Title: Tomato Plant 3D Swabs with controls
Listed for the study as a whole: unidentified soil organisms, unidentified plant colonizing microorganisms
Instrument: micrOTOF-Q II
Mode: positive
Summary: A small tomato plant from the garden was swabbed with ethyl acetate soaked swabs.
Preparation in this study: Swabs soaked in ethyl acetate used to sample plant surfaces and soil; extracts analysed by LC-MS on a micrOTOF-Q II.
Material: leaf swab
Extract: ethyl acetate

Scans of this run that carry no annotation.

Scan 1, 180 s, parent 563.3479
ABUNDANT (over 30%): 561.3420 563.3489 | LESS ABUNDANT (10 to 30%): 275.1179 363.2179 405.2310 447.2739 505.3040 | LOW ABUNDANCE (up to 10%): 251.1349 377.1925 421.9760

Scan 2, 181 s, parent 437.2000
ABUNDANT (over 30%): 303.1246 417.2503 434.2627 435.2701 | LESS ABUNDANT (10 to 30%): 271.1043 293.2003 331.2157

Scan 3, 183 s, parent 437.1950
ABUNDANT (over 30%): 437.1916 | LESS ABUNDANT (10 to 30%): 435.2750 | LOW ABUNDANCE (up to 10%): 143.0908 166.0477 193.1429 202.1130 279.0543 291.1587 378.2441 433.2564

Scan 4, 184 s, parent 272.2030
ABUNDANT (over 30%): 272.2016 | LESS ABUNDANT (10 to 30%): 270.1852 | LOW ABUNDANCE (up to 10%): 158.1916 159.0684 160.0719 172.0739 173.0802 184.0759 185.0830 270.3131

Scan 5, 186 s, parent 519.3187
ABUNDANT (over 30%): 337.1048 517.3060 519.3243 | LESS ABUNDANT (10 to 30%): 249.1385 317.1591 338.1070 | LOW ABUNDANCE (up to 10%): 270.1916 292.1784 417.2877 419.2316

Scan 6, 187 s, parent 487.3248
ABUNDANT (over 30%): 334.0994 475.0983 | LESS ABUNDANT (10 to 30%): 227.0526 288.1031 331.0912 356.1135 371.0754 372.0839 397.0942 476.0998

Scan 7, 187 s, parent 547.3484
ABUNDANT (over 30%): 337.1055 545.3398 547.3563 | LESS ABUNDANT (10 to 30%): 334.0981 | LOW ABUNDANCE (up to 10%): 289.1645 346.1666 385.2033 437.1908 453.1912 544.3167

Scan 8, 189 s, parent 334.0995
ABUNDANT (over 30%): 149.0603 197.0139 215.0249 | LESS ABUNDANT (10 to 30%): 150.0646 160.9900 179.0036 249.0419 267.0599 | LOW ABUNDANCE (up to 10%): 285.0628 334.0955

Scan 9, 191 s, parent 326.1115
ABUNDANT (over 30%): 149.0592 | LESS ABUNDANT (10 to 30%): 305.0656 | LOW ABUNDANCE (up to 10%): 150.0513 199.0504 205.1329 225.0670 268.0902 303.0795 304.0638 311.0802

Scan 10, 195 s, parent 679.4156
ABUNDANT (over 30%): 679.4142 | LESS ABUNDANT (10 to 30%): 144.0824 337.1062 365.1363 491.3234 654.0440 654.3998 654.7216 661.3849 677.3836

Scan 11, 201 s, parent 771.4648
ABUNDANT (over 30%): 771.4670 | LOW ABUNDANCE (up to 10%): 705.4171 728.4469 768.4587 768.9681 769.4553

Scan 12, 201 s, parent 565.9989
ABUNDANT (over 30%): 566.0017 | LESS ABUNDANT (10 to 30%): 563.9836 564.3326 | LOW ABUNDANCE (up to 10%): 321.2068 365.1358 507.2737 512.6252 514.1852 562.8559 563.3517

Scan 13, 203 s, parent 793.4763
ABUNDANT (over 30%): 793.4791 | LESS ABUNDANT (10 to 30%): 791.4644 | LOW ABUNDANCE (up to 10%): 448.2608 449.2764 617.3702 617.8666 727.4336 735.4122 749.4567 790.5080

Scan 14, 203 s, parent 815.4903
ABUNDANT (over 30%): 815.4921 | LESS ABUNDANT (10 to 30%): 365.1393 639.3796 639.8909 669.8655 | LOW ABUNDANCE (up to 10%): 423.2753 471.2723 765.4096 812.5057 813.4636

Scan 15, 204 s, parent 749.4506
ABUNDANT (over 30%): 749.4515 | LESS ABUNDANT (10 to 30%): 365.1352 747.4274 | LOW ABUNDANCE (up to 10%): 368.3453 409.2784 437.1967 683.9268 707.3081 746.4675 746.7156

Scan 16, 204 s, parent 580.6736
ABUNDANT (over 30%): 436.7888 491.2719 537.3137 555.9940 556.6643 559.3091 559.8192 561.9788 577.3389 578.3518

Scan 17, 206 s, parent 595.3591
ABUNDANT (over 30%): 595.3611 | LOW ABUNDANCE (up to 10%): 309.1626 365.1370 411.1798 421.1668 552.8140 570.6714 574.0112 592.3650 593.3381

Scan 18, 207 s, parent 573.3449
ABUNDANT (over 30%): 573.3486 | LESS ABUNDANT (10 to 30%): 571.0064 | LOW ABUNDANCE (up to 10%): 213.1109 331.1998 366.1336 432.7842 570.6740 570.8317 571.3567 571.6754

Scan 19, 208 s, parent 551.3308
ABUNDANT (over 30%): 551.3295 | LOW ABUNDANCE (up to 10%): 212.1197 365.1333 366.1403 387.2086 526.9697 535.3186 547.3574 548.3645 549.3447

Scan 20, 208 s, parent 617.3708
ABUNDANT (over 30%): 617.3710 | LESS ABUNDANT (10 to 30%): 365.1402 371.2558 593.3438 615.3964 | LOW ABUNDANCE (up to 10%): 321.2047 342.1334 366.1387 574.0112 585.3851

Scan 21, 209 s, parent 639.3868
ABUNDANT (over 30%): 365.1344 637.3842 639.3836 | LESS ABUNDANT (10 to 30%): 301.1626 449.3083 607.3774 607.8832 616.8578 619.3898 636.3998

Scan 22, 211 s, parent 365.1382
ABUNDANT (over 30%): 365.1400 | LESS ABUNDANT (10 to 30%): 153.0560 243.1033 362.2446 | LOW ABUNDANCE (up to 10%): 196.1327 244.1001 290.1108 305.1821 363.2233

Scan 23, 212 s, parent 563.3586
ABUNDANT (over 30%): 563.3627 | LESS ABUNDANT (10 to 30%): 561.3869 | LOW ABUNDANCE (up to 10%): 167.0775 377.2549 405.2564 420.2666 516.3571 545.8826 560.3525 560.8543

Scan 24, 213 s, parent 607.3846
ABUNDANT (over 30%): 607.3884 | LOW ABUNDANCE (up to 10%): 281.0942 360.2788 417.2284 541.3433 549.3323 603.3497 604.3765 604.8789 605.4177

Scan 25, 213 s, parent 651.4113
ABUNDANT (over 30%): 651.4152 | LOW ABUNDANCE (up to 10%): 337.1096 338.1249 365.1378 564.3267 585.3617 593.3592 593.8585 648.4009 649.4266

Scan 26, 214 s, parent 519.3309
ABUNDANT (over 30%): 519.3364 | LOW ABUNDANCE (up to 10%): 329.2605 515.3648 516.3376 516.8284 517.3741

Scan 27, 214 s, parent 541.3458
ABUNDANT (over 30%): 541.3504 | LOW ABUNDANCE (up to 10%): 538.3398 538.8370 539.3472

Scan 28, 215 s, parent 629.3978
ABUNDANT (over 30%): 629.4039 | LOW ABUNDANCE (up to 10%): 347.2229 365.1412 407.2948 441.3239 453.3326 469.3084 593.4324 626.4078 627.4102

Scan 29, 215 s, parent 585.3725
ABUNDANT (over 30%): 585.3762 | LOW ABUNDANCE (up to 10%): 188.1104 342.1812 445.2811 453.3083 527.3209 535.1234 582.3719 582.8646 583.3663

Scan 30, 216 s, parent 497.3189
ABUNDANT (over 30%): 497.3209 | LOW ABUNDANCE (up to 10%): 494.3105 494.8161 495.3200

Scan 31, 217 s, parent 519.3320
ABUNDANT (over 30%): 519.3340 | LOW ABUNDANCE (up to 10%): 417.2595 461.7736 497.3190 515.3896 516.3493 516.8267 517.3738

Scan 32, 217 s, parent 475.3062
ABUNDANT (over 30%): 475.3078 | LOW ABUNDANCE (up to 10%): 249.1321 315.1885 472.2945 472.8046 473.3337

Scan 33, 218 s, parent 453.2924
ABUNDANT (over 30%): 453.2939 | LOW ABUNDANCE (up to 10%): 277.0992 450.2909 450.7872 451.2881 451.7835

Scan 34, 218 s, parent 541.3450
ABUNDANT (over 30%): 541.3469 | LOW ABUNDANCE (up to 10%): 177.1359 343.2178 413.8324 483.2860 521.3346 538.3530 538.8364 539.1934 539.3477

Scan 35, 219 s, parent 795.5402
ABUNDANT (over 30%): 795.5450

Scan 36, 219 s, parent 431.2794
ABUNDANT (over 30%): 431.2789 | LESS ABUNDANT (10 to 30%): 428.2638 | LOW ABUNDANCE (up to 10%): 160.0577 371.1541 373.1646 386.0503 403.2064 406.2481 428.7726 429.3079

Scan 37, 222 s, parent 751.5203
ABUNDANT (over 30%): 751.5171

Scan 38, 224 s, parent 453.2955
ABUNDANT (over 30%): 453.2942 | LOW ABUNDANCE (up to 10%): 154.0820 253.0971 265.1611 347.1494 368.2025 409.2579 419.3024 450.2845

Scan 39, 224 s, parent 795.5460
ABUNDANT (over 30%): 795.5437 | LOW ABUNDANCE (up to 10%): 315.0961 333.1015 343.1693 389.1663 445.2337 708.4929 793.4434

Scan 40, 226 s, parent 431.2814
ABUNDANT (over 30%): 429.3134 431.2782 | LESS ABUNDANT (10 to 30%): 428.2849 | LOW ABUNDANCE (up to 10%): 261.1840 290.2066 337.1824 370.1804 428.7651

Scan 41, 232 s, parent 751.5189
ABUNDANT (over 30%): 388.2468 751.5154 | LESS ABUNDANT (10 to 30%): 389.2532 749.4669 | LOW ABUNDANCE (up to 10%): 283.0177 351.2008 385.1709 489.3419 547.3717 748.4481

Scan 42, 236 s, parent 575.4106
ABUNDANT (over 30%): 575.4122 | LOW ABUNDANCE (up to 10%): 379.1645 397.3441 398.3545 401.1998 543.2324 556.0848 572.3935 573.1735 573.3708

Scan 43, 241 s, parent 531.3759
ABUNDANT (over 30%): 531.3691 | LESS ABUNDANT (10 to 30%): 529.3445 | LOW ABUNDANCE (up to 10%): 312.7594 319.2251 321.2402 327.2216 329.2383 369.2363 407.2251 528.3656

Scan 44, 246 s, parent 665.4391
ABUNDANT (over 30%): 663.4490 665.4399 | LOW ABUNDANCE (up to 10%): 343.1796 419.3348 421.3310 473.3445 477.3283 493.3156 647.4290 662.4059

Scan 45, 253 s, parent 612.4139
ABUNDANT (over 30%): 612.4125 | LOW ABUNDANCE (up to 10%): 280.1737 324.1916 397.2776 424.3099 472.2709 609.3978 610.0032 610.3973 610.6957

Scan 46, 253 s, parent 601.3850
ABUNDANT (over 30%): 259.0334 315.0962 499.2402 527.2389 545.2496 | LESS ABUNDANT (10 to 30%): 443.1826 471.1720 500.2450 501.2550 528.2388

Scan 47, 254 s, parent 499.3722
ABUNDANT (over 30%): 499.3752 | LESS ABUNDANT (10 to 30%): 497.3600 | LOW ABUNDANCE (up to 10%): 165.0909 260.1610 311.2551 325.2342 337.2053 389.2052 399.2389 497.8330

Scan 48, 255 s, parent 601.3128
ABUNDANT (over 30%): 315.0995 601.3151 | LESS ABUNDANT (10 to 30%): 179.0698 259.0345 471.1766 499.2444 500.2491 527.2413 545.2456 | LOW ABUNDANCE (up to 10%): 443.1769

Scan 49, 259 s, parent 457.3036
ABUNDANT (over 30%): 213.0786 315.6979 329.1563 337.1770 367.2553 396.2149 419.3291 453.3099 455.2284 455.3429

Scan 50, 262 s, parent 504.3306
ABUNDANT (over 30%): 444.3096 504.3287 | LESS ABUNDANT (10 to 30%): 502.3199 | LOW ABUNDANCE (up to 10%): 208.1282 236.1308 332.1910 335.2153 392.2076 445.3161 501.3637

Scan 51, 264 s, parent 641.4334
ABUNDANT (over 30%): 641.4342 | LOW ABUNDANCE (up to 10%): 325.2704 335.2260 337.1040 402.2458 453.3394 454.3547 605.4172 638.4248 639.4187

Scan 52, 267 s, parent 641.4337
ABUNDANT (over 30%): 641.4304 | LOW ABUNDANCE (up to 10%): 155.1383 435.3189 437.3295 453.3344 454.3248 501.3391 624.4279 637.4175 639.4084

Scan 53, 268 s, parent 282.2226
ABUNDANT (over 30%): 282.2202 | LESS ABUNDANT (10 to 30%): 134.0956 210.1238 | LOW ABUNDANCE (up to 10%): 211.1438

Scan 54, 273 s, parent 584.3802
ABUNDANT (over 30%): 584.3837 | LOW ABUNDANCE (up to 10%): 323.1326 363.1873 391.2619 421.2519 422.2588 516.3253 581.0089 581.3942 582.3596

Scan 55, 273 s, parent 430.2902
ABUNDANT (over 30%): 318.1685 430.2924 | LESS ABUNDANT (10 to 30%): 427.3280 | LOW ABUNDANCE (up to 10%): 267.1242 319.1775 341.1667 413.2758 428.2970

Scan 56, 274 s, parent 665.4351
ABUNDANT (over 30%): 665.4420 | LESS ABUNDANT (10 to 30%): 663.4511 | LOW ABUNDANCE (up to 10%): 321.2355 379.2137 477.3356 494.3459 531.3386 638.3510 647.4240 662.4490

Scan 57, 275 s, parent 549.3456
ABUNDANT (over 30%): 549.3414 | LESS ABUNDANT (10 to 30%): 225.0794 276.1588 377.1915 435.2461 489.3169 490.3344 546.3799 547.3600 | LOW ABUNDANCE (up to 10%): 438.2246

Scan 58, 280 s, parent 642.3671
ABUNDANT (over 30%): 388.2117 389.2203 497.2827 | LESS ABUNDANT (10 to 30%): 277.1426 642.3652 | LOW ABUNDANCE (up to 10%): 345.2058 390.2079 441.2147 567.2719 640.4504

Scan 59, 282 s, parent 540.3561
ABUNDANT (over 30%): 497.2786 498.2824 | LESS ABUNDANT (10 to 30%): 496.2953 | LOW ABUNDANCE (up to 10%): 319.2193 441.2129 442.2314 499.2818 515.2986 537.3636 540.3555

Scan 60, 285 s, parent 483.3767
ABUNDANT (over 30%): 483.3790 | LESS ABUNDANT (10 to 30%): 481.3571 | LOW ABUNDANCE (up to 10%): 171.0970 195.0978 321.2020 339.2683 439.3248 478.4843 479.3477 480.3395
